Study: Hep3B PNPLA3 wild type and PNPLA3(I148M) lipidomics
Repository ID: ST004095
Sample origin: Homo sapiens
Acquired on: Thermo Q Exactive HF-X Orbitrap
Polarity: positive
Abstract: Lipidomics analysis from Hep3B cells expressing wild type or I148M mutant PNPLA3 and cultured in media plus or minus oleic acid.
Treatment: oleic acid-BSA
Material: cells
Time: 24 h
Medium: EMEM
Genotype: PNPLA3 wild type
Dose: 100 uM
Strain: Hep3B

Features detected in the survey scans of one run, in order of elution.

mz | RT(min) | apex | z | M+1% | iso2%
689.5106 | 13.19 | 3.0e6 | 1 | 54 | -
760.5029 | 13.19 | 1.8e6 | - | - | -
705.4841 | 13.19 | 1.8e6 | 1 | 55 | -
1475.1026 | 13.19 | 1.7e6 | 1 | 98 | -
785.0839 | 13.19 | 6.1e5 | - | - | -
812.5429 | 13.21 | 2.2e6 | - | - | -
838.5566 | 13.21 | 7.0e5 | - | - | -
824.5562 | 13.22 | 3.4e6 | 1 | 59 | -
817.5784 | 13.22 | 3.4e6 | - | - | -
794.6048 | 13.22 | 2.3e6 | - | - | -
804.5740 | 13.22 | 2.1e6 | - | - | -
805.6229 | 13.22 | 7.6e5 | - | - | -
1533.1557 | 13.22 | 6.1e5 | - | - | -
821.6257 | 13.22 | 5.5e5 | - | - | -
214.4201 | 13.24 | 1.6e6 | - | - | -
282.2789 | 13.24 | 8.2e5 | - | - | -
786.9881 | 13.24 | 8.0e5 | 2 | 109 | -
792.6051 | 13.24 | 7.1e5 | - | - | -
1358.8346 | 13.24 | 5.6e5 | - | - | -
1488.1000 | 13.25 | 1.8e6 | 1 | 96 | -
754.6155 | 13.25 | 1.6e6 | - | - | -
1335.8509 | 13.25 | 1.5e6 | 1 | 68 | -
752.5584 | 13.25 | 1.2e6 | 1 | 49 | -
786.1991 | 13.25 | 9.0e5 | - | - | -
1352.8753 | 13.25 | 8.9e5 | 1 | 58 | -
1568.1598 | 13.25 | 7.3e5 | - | - | -
787.0204 | 13.25 | 6.3e5 | - | - | -
766.5349 | 13.27 | 4.5e6 | 1 | 50 | -
1506.1362 | 13.27 | 1.1e6 | - | - | -
566.5504 | 13.27 | 8.2e5 | - | - | -
1553.1347 | 13.27 | 7.7e5 | - | - | -
1148.7658 | 13.28 | 2.6e6 | 1 | 53 | 26
780.1965 | 13.28 | 1.8e6 | - | - | -
1518.1447 | 13.28 | 1.0e6 | 1 | 72 | -
782.6030 | 13.28 | 6.4e5 | - | - | -
809.6498 | 13.30 | 3.8e6 | 1 | 46 | -
703.5740 | 13.30 | 1.2e6 | - | - | -
788.5209 | 13.30 | 7.2e5 | - | - | -
870.5527 | 13.30 | 6.0e5 | - | - | -
809.0835 | 13.31 | 6.6e5 | - | - | -
779.5651 | 13.33 | 1.5e6 | - | - | -
840.5777 | 13.33 | 1.1e6 | 1 | 63 | -
934.6376 | 13.33 | 9.1e5 | - | - | -
876.5697 | 13.34 | 1.0e6 | - | - | -
842.5893 | 13.34 | 9.0e5 | - | - | -
804.6192 | 13.34 | 8.5e5 | - | - | -
944.5577 | 13.34 | 7.3e5 | 1 | 84 | -
802.5748 | 13.34 | 7.1e5 | 1 | 61 | -
891.5951 | 13.35 | 4.2e6 | 1 | 59 | 20
771.6335 | 13.35 | 1.9e6 | 1 | 52 | -
799.6021 | 13.35 | 1.7e6 | - | - | -
805.5774 | 13.35 | 1.2e6 | - | - | -
818.6052 | 13.37 | 7.0e6 | 1 | 48 | 23
913.5769 | 13.37 | 1.7e6 | 1 | 44 | -
759.6366 | 13.37 | 9.9e5 | - | - | -
830.6374 | 13.38 | 2.1e6 | 1 | 53 | 21
1279.8242 | 13.38 | 1.5e6 | 1 | 75 | 50
798.0922 | 13.38 | 5.9e5 | - | - | -
793.0858 | 13.40 | 1.5e6 | - | - | -
798.5407 | 13.41 | 2.3e6 | 1 | 66 | -
834.5976 | 13.43 | 7.3e6 | 1 | 52 | -
798.5957 | 13.43 | 3.7e6 | - | - | -
745.6566 | 13.43 | 1.5e6 | 1 | 47 | -
1027.9120 | 13.43 | 1.0e6 | 1 | 70 | -
1006.8598 | 13.43 | 9.3e5 | - | - | -
1106.7557 | 13.44 | 3.3e6 | 1 | 64 | 23
825.6180 | 13.44 | 1.6e6 | - | - | -
829.6780 | 13.44 | 1.2e6 | 1 | 73 | -
1103.9384 | 13.44 | 9.5e5 | 1 | 68 | -
1331.8165 | 13.44 | 6.0e5 | 1 | 64 | -
1123.7814 | 13.44 | 6.0e5 | - | - | -
745.6208 | 13.46 | 5.7e6 | 1 | 44 | 16
558.5088 | 13.46 | 1.5e6 | 1 | 41 | -
1349.0582 | 13.46 | 1.4e6 | 1 | 74 | 40
579.4378 | 13.46 | 1.2e6 | 1 | 29 | -
1309.8347 | 13.46 | 1.2e6 | 1 | 87 | 32
850.5667 | 13.46 | 9.8e5 | - | - | -
1599.2106 | 13.46 | 5.8e5 | - | - | -
806.5683 | 13.47 | 4.3e6 | 1 | 53 | -
563.4642 | 13.47 | 3.4e6 | 1 | 45 | -
1129.9549 | 13.47 | 3.2e6 | 1 | 82 | 35
1375.0733 | 13.47 | 1.4e6 | 1 | 96 | 51
523.4713 | 13.47 | 9.8e5 | - | - | -
1326.8605 | 13.47 | 6.8e5 | 1 | 62 | -
816.6232 | 13.47 | 5.9e5 | - | - | -
285.2421 | 13.50 | 4.9e6 | 1 | 18 | -
986.7130 | 13.50 | 1.6e6 | 1 | 56 | -
848.6157 | 13.50 | 1.3e6 | 1 | 69 | -
1171.9452 | 13.50 | 7.2e5 | 1 | 91 | -
658.5951 | 13.50 | 6.9e5 | - | - | -
906.6323 | 13.50 | 6.7e5 | - | - | -
605.4536 | 13.52 | 6.8e6 | 1 | 32 | 13
549.4871 | 13.52 | 5.0e6 | 1 | 40 | 8
751.5931 | 13.52 | 1.4e6 | 1 | 22 | -
1151.0145 | 13.52 | 1.1e6 | 1 | 77 | -
1560.1943 | 13.52 | 6.3e5 | - | - | -
651.4501 | 13.53 | 5.9e5 | - | - | -
706.5376 | 13.55 | 3.4e6 | 1 | 43 | 12
1080.7397 | 13.55 | 2.7e6 | 1 | 71 | 18
1205.9851 | 13.55 | 1.2e6 | 1 | 71 | -
